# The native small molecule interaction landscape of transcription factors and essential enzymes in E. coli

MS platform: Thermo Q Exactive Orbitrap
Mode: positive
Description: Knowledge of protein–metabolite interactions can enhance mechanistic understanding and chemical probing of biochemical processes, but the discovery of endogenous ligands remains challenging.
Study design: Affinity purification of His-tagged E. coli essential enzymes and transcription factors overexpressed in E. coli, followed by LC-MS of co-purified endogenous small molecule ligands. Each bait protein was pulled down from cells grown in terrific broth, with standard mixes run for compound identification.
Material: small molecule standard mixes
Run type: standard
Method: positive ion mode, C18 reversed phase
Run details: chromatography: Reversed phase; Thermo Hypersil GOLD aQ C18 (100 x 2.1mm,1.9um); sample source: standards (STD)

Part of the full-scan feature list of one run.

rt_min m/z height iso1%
8.53 773.663 5.0e4 -
8.53 247.169 4.4e4 -
8.55 339.289 8.4e4 -
8.55 429.318 5.3e4 -
8.56 419.300 5.6e4 -
8.58 430.914 1.8e5 -
8.58 721.576 1.5e5 -
8.58 158.964 1.5e5 -
8.58 362.926 1.4e5 -
8.58 357.354 1.1e5 -
8.58 332.323 7.9e4 -
8.58 439.381 5.9e4 -
8.58 315.253 5.4e4 -
8.60 700.598 1.1e5 44
8.60 257.267 6.0e4 -
8.60 682.289 5.4e4 -
8.61 267.232 5.7e4 -
8.61 337.272 5.3e4 -
8.63 459.303 6.9e4 -
8.63 311.147 6.0e4 -
8.63 197.117 5.7e4 -
8.65 637.463 3.2e5 24
8.65 322.264 7.5e4 -
8.65 552.215 6.9e4 -
8.65 513.233 6.6e4 -
8.65 861.954 6.6e4 -
8.65 759.757 6.6e4 -
8.65 183.138 6.3e4 -
8.65 605.623 5.7e4 -
8.65 221.190 5.5e4 -
8.65 295.152 5.3e4 -
8.67 568.577 3.1e5 -
8.67 678.462 2.9e5 44
8.67 699.595 2.5e5 -
8.67 693.675 1.4e5 63
8.67 575.489 1.2e5 -
8.67 994.329 1.1e5 73
8.67 632.456 1.0e5 -
8.67 537.858 9.2e4 -
8.67 547.469 7.2e4 -
8.67 593.548 5.9e4 -
8.67 179.143 5.5e4 -
8.67 311.257 5.2e4 -
8.67 161.096 5.2e4 -
8.67 163.075 4.8e4 -
8.68 687.625 2.9e5 53
8.68 828.619 2.8e5 44
8.68 299.305 2.0e5 -
8.68 624.641 1.7e5 56
8.68 682.670 1.2e5 -
8.68 254.247 9.1e4 -
8.68 683.672 8.8e4 -
8.68 543.543 8.0e4 -
8.68 622.624 7.9e4 -
8.68 729.606 6.9e4 -
8.68 637.553 6.8e4 -
8.68 875.970 6.8e4 -
8.68 513.268 6.3e4 -
8.68 626.385 5.9e4 -
8.70 833.574 1.5e5 -
8.70 686.555 1.3e5 55
8.70 759.683 5.8e4 -
8.70 290.925 5.6e4 -
8.70 291.194 4.9e4 -
8.72 662.500 1.6e5 -
8.72 285.298 6.4e4 -
8.72 656.581 5.9e4 -
8.72 155.107 5.6e4 -
8.73 723.512 5.9e4 -
8.73 249.257 5.4e4 -
8.73 655.647 5.4e4 -
8.75 639.556 1.2e5 -
8.75 733.705 6.0e4 -
8.75 571.461 5.6e4 -
8.77 621.545 5.5e4 -
8.77 376.342 5.3e4 -
8.77 177.127 4.7e4 -
8.78 706.743 6.8e4 -
8.78 521.530 5.8e4 -
8.78 193.159 4.9e4 -
8.80 812.493 7.9e4 -
8.80 235.133 5.6e4 -
8.80 734.648 5.6e4 -
8.80 363.178 5.4e4 -
8.80 323.183 5.2e4 -
8.80 394.353 5.1e4 -
8.80 271.227 4.7e4 -
8.82 689.716 1.2e5 61
8.82 585.533 8.5e4 -
8.82 523.471 7.8e4 -
8.82 522.597 6.4e4 -
8.82 487.361 6.3e4 -
8.82 191.179 5.9e4 -
8.82 711.700 5.3e4 -
8.82 644.494 4.1e4 -
8.83 515.413 1.6e5 -
8.83 483.441 8.5e4 -
8.83 343.172 5.6e4 -
8.83 247.169 4.7e4 -
8.85 505.423 8.6e4 -
